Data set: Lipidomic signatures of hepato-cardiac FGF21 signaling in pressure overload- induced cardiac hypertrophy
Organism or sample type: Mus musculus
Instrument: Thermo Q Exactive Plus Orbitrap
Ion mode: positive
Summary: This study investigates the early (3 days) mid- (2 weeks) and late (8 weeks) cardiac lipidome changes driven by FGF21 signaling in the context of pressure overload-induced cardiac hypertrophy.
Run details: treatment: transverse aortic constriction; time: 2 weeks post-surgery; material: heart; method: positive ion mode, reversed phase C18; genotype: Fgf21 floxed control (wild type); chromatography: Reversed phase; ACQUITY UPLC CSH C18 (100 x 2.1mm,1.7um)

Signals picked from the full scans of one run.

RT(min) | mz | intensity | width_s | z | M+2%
1.36 | 342.3359 | 1.3e6 | 4 | - | -
1.36 | 608.3918 | 7.8e5 | 8 | - | -
1.36 | 273.2279 | 3.0e5 | 57 | - | -
1.36 | 424.3630 | 2.8e5 | 19 | - | -
1.36 | 570.4568 | 2.8e5 | 8 | 1 | -
1.36 | 300.2012 | 1.4e5 | 336 | - | -
1.36 | 452.3935 | 1.3e5 | 42 | - | -
1.36 | 446.3830 | 1.2e5 | 6 | - | -
1.36 | 438.3568 | 1.1e5 | 19 | - | -
1.36 | 575.3700 | 1.0e5 | 8 | 2 | -
1.38 | 540.3654 | 5.1e5 | 6 | - | -
1.38 | 336.3253 | 3.5e5 | 6 | - | -
1.38 | 270.3149 | 2.8e5 | 8 | - | -
1.38 | 399.3942 | 2.0e5 | 6 | - | -
1.38 | 646.4073 | 1.4e5 | 6 | - | -
1.38 | 256.2993 | 9.2e4 | 7 | - | -
1.40 | 470.3833 | 1.2e6 | 6 | 1 | -
1.40 | 480.3079 | 1.1e6 | 5 | 1 | -
1.40 | 352.3204 | 5.8e5 | 6 | 1 | -
1.40 | 324.2890 | 3.0e5 | 4 | - | -
1.40 | 439.4248 | 2.9e5 | 6 | 1 | -
1.40 | 526.4307 | 2.7e5 | 8 | 1 | -
1.40 | 397.3783 | 1.4e5 | 5 | - | -
1.40 | 410.3735 | 1.3e5 | 5 | - | -
1.40 | 453.4401 | 1.1e5 | 5 | - | -
1.40 | 428.2989 | 1.1e5 | 5 | - | -
1.40 | 672.5252 | 8.2e4 | 5 | - | -
1.43 | 368.3510 | 2.1e6 | 6 | 1 | -
1.43 | 480.3440 | 8.4e5 | 6 | 1 | -
1.43 | 564.3656 | 7.4e5 | 5 | 1 | 29
1.43 | 195.1224 | 2.0e5 | 11 | - | -
1.44 | 696.3779 | 2.1e6 | 4 | 1 | 8
1.44 | 681.3421 | 7.0e5 | 4 | - | -
1.44 | 710.3936 | 5.8e5 | 4 | 1 | -
1.44 | 695.3575 | 5.8e5 | 4 | 1 | -
1.44 | 482.4044 | 2.5e5 | 7 | 1 | -
1.44 | 752.4041 | 2.0e5 | 4 | - | -
1.44 | 659.2863 | 1.6e5 | 4 | - | -
1.44 | 668.3467 | 1.3e5 | 4 | - | -
1.44 | 364.3407 | 9.0e4 | 20 | - | -
1.44 | 790.5303 | 8.6e4 | 4 | - | -
1.46 | 464.3726 | 1.7e5 | 4 | - | -
1.46 | 401.2656 | 8.1e4 | 4 | - | -
1.47 | 520.3396 | 7.9e5 | 5 | 1 | 22
1.47 | 379.2834 | 9.0e4 | 4 | - | -
1.49 | 482.3602 | 1.5e6 | 6 | 1 | 3
1.49 | 496.3992 | 1.9e5 | 5 | 1 | -
1.49 | 328.3205 | 1.7e5 | 5 | - | -
1.49 | 532.3375 | 1.7e5 | 5 | - | -
1.49 | 746.5045 | 1.2e5 | 5 | 1 | -
1.51 | 412.3784 | 7.9e5 | 4 | 1 | -
1.51 | 280.2631 | 1.4e5 | 5 | - | -
1.51 | 420.3317 | 9.2e4 | 4 | - | -
1.51 | 466.3736 | 7.5e4 | 3 | - | -
1.52 | 414.3575 | 1.5e6 | 7 | 1 | 3
1.52 | 438.2978 | 1.2e6 | 5 | 1 | -
1.52 | 486.3941 | 1.4e5 | 5 | - | -
1.52 | 323.2400 | 1.0e5 | 3 | - | -
1.53 | 286.3100 | 3.3e5 | 9 | 1 | -
1.53 | 356.3520 | 2.9e5 | 4 | 1 | -
1.54 | 708.9535 | 4.1e5 | 5 | 2 | -
1.54 | 702.4790 | 1.9e5 | 5 | 1 | -
1.54 | 195.1227 | 1.7e5 | 10 | - | -
1.54 | 394.3522 | 1.0e5 | 62 | - | -
1.54 | 422.3475 | 9.7e4 | 3 | - | -
1.54 | 450.3788 | 7.7e4 | 6 | - | -
1.56 | 476.3140 | 3.4e5 | 5 | 1 | 30
1.56 | 508.3764 | 2.3e5 | 5 | 1 | -
1.56 | 536.3713 | 1.3e5 | 6 | 1 | -
1.56 | 504.3445 | 8.9e4 | 6 | - | -
1.57 | 468.3087 | 1.7e5 | 5 | - | -
1.59 | 464.3137 | 5.3e5 | 4 | 1 | -
1.59 | 440.3734 | 3.5e5 | 8 | 1 | -
1.59 | 478.3893 | 2.6e5 | 8 | 1 | -
1.59 | 239.2245 | 7.7e4 | 25 | - | -
1.60 | 658.4530 | 2.2e5 | 5 | 1 | -
1.62 | 455.3344 | 2.1e5 | 4 | - | -
1.62 | 478.4103 | 1.3e5 | 4 | - | -
1.62 | 650.4395 | 9.7e4 | 8 | 1 | -
1.62 | 354.3364 | 9.6e4 | 9 | - | -
1.63 | 389.3969 | 2.2e5 | 6 | - | -
1.63 | 664.4191 | 7.5e4 | 4 | - | -
1.65 | 432.2875 | 1.7e5 | 5 | 1 | 34
1.65 | 533.3344 | 1.1e5 | 5 | - | -
1.66 | 710.4431 | 1.8e5 | 5 | 3 | -
1.66 | 533.0835 | 8.9e4 | 5 | 2 | -
1.67 | 716.5520 | 8.2e4 | 4 | - | -
1.69 | 614.4266 | 1.8e5 | 5 | 1 | -
1.71 | 300.2893 | 6.0e5 | 4 | 1 | -
1.71 | 195.1227 | 1.6e5 | 5 | - | -
1.71 | 211.1934 | 1.5e5 | 25 | - | -
1.71 | 672.5258 | 1.4e5 | 5 | 1 | -
1.72 | 358.3673 | 1.3e5 | 6 | - | -
1.72 | 382.3676 | 1.3e5 | 4 | - | -
1.74 | 312.3617 | 3.3e5 | 5 | 1 | -
1.75 | 628.4986 | 1.7e5 | 6 | 1 | -
1.77 | 582.4227 | 2.1e6 | 5 | 1 | 5
1.77 | 608.3914 | 2.7e5 | 7 | 1 | -
1.77 | 657.4796 | 2.0e5 | 4 | - | -
1.77 | 570.3993 | 1.9e5 | 4 | - | -
1.77 | 614.3269 | 9.6e4 | 7 | - | -
1.77 | 631.3292 | 8.1e4 | 9 | - | -
1.79 | 388.3926 | 1.1e6 | 6 | 1 | -
1.79 | 1069.7146 | 9.9e5 | 4 | 1 | 16
1.79 | 562.3255 | 9.3e5 | 6 | 1 | 7
1.79 | 543.3429 | 4.0e5 | 6 | 2 | -
1.79 | 1058.7176 | 3.9e5 | 4 | 2 | -
1.79 | 627.4691 | 3.8e5 | 4 | - | -
1.79 | 608.3220 | 3.4e5 | 7 | 1 | -
1.79 | 506.3591 | 3.4e5 | 4 | - | -
1.79 | 592.3442 | 2.8e5 | 7 | 1 | -
1.79 | 184.0729 | 2.6e5 | 5 | - | -
1.79 | 584.4711 | 2.6e5 | 5 | 1 | -
1.79 | 627.2922 | 2.3e5 | 7 | 1 | -
1.79 | 535.3535 | 2.2e5 | 5 | 2 | -
1.79 | 552.8292 | 2.0e5 | 5 | 2 | -
1.79 | 805.0251 | 1.8e5 | 4 | 2 | -
1.79 | 568.4073 | 1.8e5 | 4 | - | -
1.79 | 814.5107 | 1.7e5 | 4 | - | -
1.79 | 614.3396 | 1.5e5 | 8 | 1 | -
1.79 | 808.5347 | 1.5e5 | 4 | - | -
1.79 | 626.2945 | 1.5e5 | 7 | - | -
1.79 | 797.0361 | 1.3e5 | 4 | - | -
1.79 | 617.2636 | 1.2e5 | 8 | 1 | -
1.79 | 552.3290 | 1.2e5 | 5 | - | -
1.79 | 554.3334 | 1.0e5 | 4 | - | -
1.79 | 637.3388 | 9.7e4 | 5 | - | -
1.79 | 622.4068 | 9.0e4 | 7 | - | -
1.79 | 623.2862 | 9.0e4 | 5 | - | -
1.79 | 1198.5857 | 8.1e4 | 5 | - | -
1.79 | 646.2773 | 7.5e4 | 6 | - | -
1.81 | 326.3044 | 4.0e5 | 6 | 1 | -
1.81 | 287.2360 | 2.7e5 | 7 | - | -
1.81 | 426.3938 | 7.5e4 | 4 | - | -
1.82 | 354.3357 | 2.3e5 | 5 | 1 | -
1.82 | 369.3830 | 1.7e5 | 4 | - | -
1.82 | 362.2680 | 1.5e5 | 4 | - | -
1.82 | 412.3887 | 1.0e5 | 4 | - | -
1.82 | 649.2742 | 8.3e4 | 8 | - | -
1.84 | 550.3856 | 1.2e6 | 6 | 1 | 6
1.84 | 540.4455 | 2.7e5 | 4 | 1 | -
1.84 | 384.2812 | 1.5e5 | 4 | - | -
1.84 | 269.2256 | 1.1e5 | 6 | - | -
1.84 | 686.5404 | 8.6e4 | 3 | - | -
1.85 | 767.5559 | 3.1e5 | 4 | 1 | -
1.85 | 399.3938 | 1.3e5 | 5 | - | -
1.85 | 256.2628 | 1.2e5 | 7 | - | -
1.85 | 723.5297 | 1.1e5 | 4 | 1 | -
1.85 | 336.3250 | 1.0e5 | 6 | - | -
1.85 | 566.3446 | 8.1e4 | 10 | - | -
1.87 | 430.3880 | 1.9e6 | 5 | 1 | 3
1.87 | 210.1964 | 4.1e5 | 81 | - | -
1.87 | 554.1752 | 2.9e5 | 5 | 1 | -
1.87 | 582.2064 | 2.4e5 | 5 | 1 | -
1.87 | 371.1005 | 1.9e5 | 5 | - | -
1.87 | 195.1226 | 1.8e5 | 24 | - | -
1.88 | 504.3058 | 4.9e5 | 5 | 1 | -
1.88 | 472.3992 | 2.6e5 | 5 | 1 | -
1.88 | 496.4204 | 2.4e5 | 5 | 1 | -
1.88 | 261.2282 | 1.7e5 | 77 | - | -
1.88 | 386.1645 | 1.2e5 | 4 | - | -
1.88 | 642.5150 | 1.1e5 | 5 | - | -
1.88 | 464.3127 | 9.8e4 | 5 | - | -
1.90 | 400.3781 | 8.7e5 | 4 | 1 | -
1.90 | 440.4094 | 4.9e5 | 4 | 1 | -
1.90 | 526.2869 | 1.3e5 | 5 | - | -
1.90 | 355.2881 | 9.8e4 | 104 | - | -
1.91 | 585.2705 | 1.6e5 | 4 | 1 | -
1.91 | 396.3834 | 1.3e5 | 9 | - | -
1.92 | 370.3675 | 4.6e5 | 4 | 1 | -
1.94 | 452.3947 | 1.9e5 | 6 | 1 | -
1.94 | 598.4888 | 1.4e5 | 4 | - | -
1.94 | 211.1933 | 1.3e5 | 10 | - | -
1.94 | 498.4153 | 1.0e5 | 8 | - | -
1.94 | 438.3938 | 7.5e4 | 3 | - | -
1.96 | 352.3207 | 7.5e4 | 4 | - | -
1.97 | 282.2788 | 8.0e5 | 5 | 1 | -
1.97 | 767.5572 | 3.6e5 | 4 | 1 | -
1.97 | 298.3465 | 1.3e5 | 6 | - | -
1.97 | 384.2818 | 8.8e4 | 3 | - | -
1.98 | 422.3992 | 2.1e6 | 4 | 1 | -
1.98 | 674.4393 | 1.2e5 | 6 | 1 | -
1.99 | 399.2590 | 5.2e5 | 5 | 1 | 11
1.99 | 483.2242 | 1.4e5 | 5 | - | -
1.99 | 408.3683 | 1.2e5 | 6 | - | -
1.99 | 554.4630 | 1.2e5 | 5 | - | -
1.99 | 570.4731 | 8.5e4 | 4 | - | -
1.99 | 412.4256 | 7.8e4 | 27 | - | -
2.01 | 480.4048 | 1.1e6 | 6 | 1 | -
2.01 | 691.5298 | 8.0e5 | 4 | 1 | -
2.01 | 415.2367 | 7.5e5 | 5 | 1 | -
2.01 | 727.6008 | 5.6e5 | 5 | 1 | -
2.01 | 353.2660 | 4.3e5 | 5 | 1 | -
2.01 | 713.5850 | 3.8e5 | 4 | 1 | -
2.01 | 313.2734 | 3.0e5 | 5 | 1 | -
2.01 | 745.5141 | 3.0e5 | 5 | - | -
2.01 | 331.2842 | 2.9e5 | 5 | - | -
2.01 | 533.2801 | 1.6e5 | 5 | - | -
2.01 | 425.2222 | 1.5e5 | 5 | - | -
2.01 | 726.6042 | 1.4e5 | 4 | - | -
